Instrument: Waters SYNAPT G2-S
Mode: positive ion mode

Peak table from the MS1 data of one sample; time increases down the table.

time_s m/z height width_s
499 214.246 4.3e2 4
499 427.063 6.5e2 5
499 686.160 3.9e2 2
499 1023.265 3.8e2 4
500 980.231 6.9e2 9
500 237.050 7.3e2 6
500 948.236 5.6e2 4
500 947.240 5.4e2 8
500 1022.250 3.9e2 2
500 514.513 8.4e2 19
500 685.177 5.8e2 4
504 835.197 5.1e2 9
504 354.156 7.3e2 5
504 948.242 4.3e2 5
504 1021.253 4.1e2 3
504 447.110 4.1e2 6
504 907.208 5.7e2 6
504 612.153 4.0e2 4
505 336.992 5.7e2 1
505 1022.254 4.3e2 6
505 834.209 4.9e2 2
505 687.171 4.8e2 2
505 427.068 4.0e2 4
506 233.237 3.7e2 3
506 354.151 3.9e2 2
507 240.262 4.7e2 1
507 761.181 5.1e2 8
507 873.230 4.6e2 5
507 251.016 4.1e2 2
507 875.221 3.7e2 2
507 163.038 5.1e2 2
507 429.103 4.3e2 3
507 447.114 5.0e2 5
507 471.071 4.5e2 4
507 252.028 4.3e2 1
507 836.194 3.7e2 2
508 907.217 7.4e2 16
508 255.129 4.8e2 4
508 240.261 4.0e2 15
508 983.227 3.6e2 1
509 761.187 5.5e2 1
509 337.085 4.9e2 1
510 908.214 6.5e2 5
510 81.070 3.9e2 3
510 219.081 3.9e2 6
510 427.055 4.6e2 1
510 101.004 3.9e2 5
510 458.452 8.0e2 2
510 906.205 4.4e2 2
510 427.062 6.5e2 5
510 486.482 5.9e2 7
510 835.203 4.9e2 2
511 874.226 4.6e2 9
511 980.233 5.4e2 10
511 71.049 5.2e2 6
511 324.186 3.9e2 2
511 836.203 3.7e2 3
512 947.243 5.7e2 14
512 251.017 5.1e2 2
512 313.028 4.3e2 7
516 250.071 6.1e2 9
516 427.065 6.5e2 12
516 364.178 4.2e2 2
516 337.080 4.7e2 1
516 217.044 4.0e2 1
516 906.224 6.5e2 4
516 71.050 5.9e2 4
516 324.182 4.5e2 7
516 284.320 4.2e2 4
517 104.999 6.8e2 2
517 908.217 6.7e2 5
517 252.027 4.0e2 6
517 161.048 3.7e2 2
517 982.233 4.8e2 8
518 194.972 5.5e2 1
518 295.121 4.5e2 2
518 269.109 3.9e2 2
518 835.196 4.0e2 14
518 262.058 3.9e2 3
518 429.105 3.8e2 2
519 1054.248 3.8e2 2
519 1021.258 4.4e2 3
519 455.100 7.0e2 5
519 105.000 6.5e2 1
519 445.075 3.8e2 2
519 137.005 4.1e2 1
519 908.224 4.1e2 2
520 948.226 3.6e2 1
520 685.175 7.8e2 3
520 119.014 8.1e2 3
520 284.322 3.9e2 13
520 949.243 3.8e2 3
520 873.223 5.8e2 5
520 980.230 5.2e2 2
520 173.058 4.8e2 10
520 948.251 4.1e2 4
521 429.103 4.1e2 2
521 269.108 5.0e2 3
521 686.175 4.3e2 2
521 875.229 4.0e2 1
521 612.150 4.0e2 4
521 1022.256 4.1e2 2
521 252.029 4.0e2 2
521 686.162 4.7e2 2
522 611.158 3.9e2 2
522 281.143 3.8e2 13
522 980.217 4.0e2 1
522 81.070 4.0e2 3
522 908.215 6.4e2 5
522 337.085 5.8e2 6
522 237.057 4.8e2 5
522 251.016 3.9e2 5
522 981.236 5.0e2 5
523 133.029 6.6e2 6
523 445.078 3.7e2 4
524 136.009 5.0e2 4
524 132.015 4.1e2 5
524 612.156 3.7e2 1
526 238.016 3.8e2 5
526 799.208 3.7e2 2
526 428.064 4.0e2 2
526 873.227 4.4e2 8
526 147.044 3.8e2 8
526 610.158 6.2e2 8
527 262.054 5.2e2 12
527 906.223 3.8e2 3
527 337.083 4.8e2 4
527 251.017 4.5e2 4
527 909.212 4.2e2 4
527 240.259 3.8e2 1
528 949.239 4.5e2 4
529 907.224 5.8e2 4
530 835.197 4.2e2 13
531 761.187 6.5e2 2
531 219.008 3.7e2 3
532 874.222 4.4e2 1
532 158.993 4.2e2 13
532 980.231 5.9e2 10
532 281.145 4.3e2 3
532 947.239 4.6e2 11
534 982.232 4.5e2 16
534 237.048 4.4e2 4
534 835.205 3.9e2 4
534 334.329 3.7e2 4
534 173.059 3.7e2 9
535 486.486 5.0e2 2
535 427.058 4.9e2 3
536 908.204 4.5e2 4
536 265.041 6.0e2 6
536 948.239 4.4e2 3
536 262.055 6.1e2 4
536 762.188 3.9e2 2
536 313.027 6.2e2 3
537 906.219 6.8e2 5
537 429.105 3.7e2 3
537 455.100 7.0e2 9
537 161.047 5.2e2 7
537 486.484 6.5e2 4
537 873.229 4.0e2 6
537 173.057 3.8e2 3
538 212.088 5.6e2 7
538 686.175 6.8e2 4
538 298.169 4.3e2 4
539 93.000 8.6e2 10
539 514.512 7.9e2 6
539 907.203 3.8e2 3
539 427.288 3.8e2 11
539 79.054 3.8e2 3
539 240.262 3.7e2 12
540 262.052 3.9e2 1
540 1022.252 4.0e2 3
540 612.154 3.7e2 1
540 909.222 4.0e2 2
540 364.177 4.3e2 5
540 981.234 4.1e2 4
541 687.170 4.1e2 9
541 835.191 3.6e2 2
541 349.102 7.9e2 5
541 334.326 7.2e2 2
541 610.156 6.6e2 16
541 322.168 4.1e2 7
542 341.209 4.5e2 9
545 250.069 5.0e2 2
545 147.044 4.7e2 4
545 280.111 4.5e2 3
545 279.128 8.1e2 8
545 948.244 4.8e2 5
545 981.223 4.2e2 3
545 515.517 3.9e2 1
545 980.234 3.6e2 8
545 427.064 8.5e2 5
546 253.025 3.7e2 21
546 873.229 5.6e2 6
546 447.115 5.0e2 7
546 761.185 5.6e2 3
546 219.081 4.1e2 2
546 118.000 3.9e2 8
546 113.004 7.1e2 21
546 176.070 3.8e2 4
546 417.048 3.8e2 2
